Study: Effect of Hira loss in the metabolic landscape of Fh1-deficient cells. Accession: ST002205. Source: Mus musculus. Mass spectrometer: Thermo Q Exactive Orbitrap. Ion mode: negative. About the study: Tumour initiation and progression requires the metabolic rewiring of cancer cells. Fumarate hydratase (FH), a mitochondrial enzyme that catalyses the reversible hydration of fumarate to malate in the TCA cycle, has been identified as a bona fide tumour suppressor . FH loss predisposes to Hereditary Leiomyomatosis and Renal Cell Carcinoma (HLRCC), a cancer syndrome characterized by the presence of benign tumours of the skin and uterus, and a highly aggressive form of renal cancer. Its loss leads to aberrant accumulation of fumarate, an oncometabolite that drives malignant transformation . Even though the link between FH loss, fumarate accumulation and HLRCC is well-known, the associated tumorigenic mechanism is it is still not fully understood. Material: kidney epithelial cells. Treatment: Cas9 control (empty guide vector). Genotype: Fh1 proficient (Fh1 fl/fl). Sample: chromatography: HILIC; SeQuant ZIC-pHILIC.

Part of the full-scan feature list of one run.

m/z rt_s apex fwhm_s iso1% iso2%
71.014 526 1.6e6 8 - -
113.025 528 3.1e6 10 6 -
101.024 528 2.0e6 16 6 -
119.035 528 2.0e6 33 - -
143.035 528 1.5e6 57 - -
89.024 529 6.3e6 14 4 30
94.981 529 3.1e6 7 - -
157.124 529 2.0e6 121 - -
126.003 533 6.2e6 5 - -
101.061 533 2.1e6 16 - -
71.014 534 1.5e6 14 3 -
124.003 536 1.6e6 10 - -
124.008 540 2.3e8 15 2 5
88.040 540 9.3e6 5 - -
304.071 540 9.2e6 17 10 -
249.023 540 8.4e6 9 4 8
335.096 540 2.2e6 14 12 11
130.051 540 2.1e6 14 8 -
125.007 540 1.7e6 15 - -
88.040 542 2.4e7 3 - -
124.011 543 1.3e6 16 8 -
381.111 544 7.5e6 13 9 -
184.062 544 1.3e6 103 - -
165.020 544 1.3e6 28 11 -
121.030 544 1.1e6 539 - -
88.040 545 3.6e7 9 2 -
140.072 545 3.4e6 115 - -
305.046 545 1.3e6 42 11 -
130.062 546 6.0e6 11 4 -
154.062 546 3.0e6 5 - -
101.061 546 2.1e6 13 - -
88.041 548 3.0e7 5 3 1
387.166 549 4.8e6 10 13 -
299.102 549 4.2e6 14 11 -
242.081 549 1.9e6 16 - -
226.049 551 2.3e6 14 8 -
318.097 552 6.1e7 14 10 2
171.007 552 5.4e7 14 3 1
256.096 552 7.8e6 14 9 -
197.022 552 6.7e6 14 6 -
428.110 552 2.6e6 10 15 -
302.102 553 2.5e6 15 10 -
513.200 553 1.6e6 9 22 -
147.030 553 1.6e6 65 - -
230.020 553 1.2e6 13 7 -
423.158 553 1.1e6 15 17 -
101.061 555 2.0e6 9 - -
154.062 558 3.2e7 20 7 -
161.057 559 1.2e6 14 7 -
101.061 561 2.0e6 14 - -
108.013 565 2.9e6 12 3 4
281.978 566 2.6e6 10 - -
139.007 566 2.4e6 26 - -
288.121 567 7.3e6 10 12 1
172.958 573 1.6e6 12 - -
231.099 573 1.3e6 15 11 -
115.077 574 2.4e6 36 - -
101.061 577 2.0e6 8 - -
127.051 577 1.5e6 3 - -
93.035 579 1.2e6 136 - -
101.061 581 2.1e6 8 - -
125.036 581 1.3e6 5 - -
291.132 583 4.5e6 14 13 1
145.062 585 3.5e8 13 0 1
146.065 585 1.9e7 11 2 1
127.052 585 1.6e7 11 5 -
128.036 585 7.9e6 14 5 -
356.151 585 4.5e6 13 13 5
313.114 585 3.6e6 14 10 -
167.044 585 1.5e6 15 7 -
94.981 586 3.5e6 7 - -
146.059 586 2.6e6 13 7 -
125.036 586 1.7e6 8 - -
145.068 587 2.2e6 13 - -
487.179 590 1.3e6 9 22 -
154.062 592 9.6e6 15 - -
231.099 592 1.2e6 9 10 -
131.046 593 6.1e6 12 5 -
319.028 595 3.7e6 20 - -
166.055 597 1.2e7 38 - -
104.035 604 3.6e6 3 - -
172.958 605 2.5e6 13 - -
118.051 605 2.0e6 20 5 5
94.981 607 5.5e6 36 - -
104.035 608 4.3e7 5 - -
195.051 608 6.5e6 27 6 1
139.007 609 4.9e6 22 - -
154.062 610 8.4e6 14 - -
74.025 610 5.5e6 10 2 -
157.051 610 1.5e6 40 - -
238.109 610 1.3e6 35 - -
284.099 610 1.2e6 7 - -
96.970 610 1.1e6 59 - -
104.035 611 5.9e7 7 3 1
157.124 611 1.8e6 6 - -
173.046 611 1.2e6 35 - -
72.009 611 1.2e6 10 - -
278.001 612 8.1e6 10 - -
170.997 612 4.7e6 30 - -
147.030 612 2.2e6 50 - -
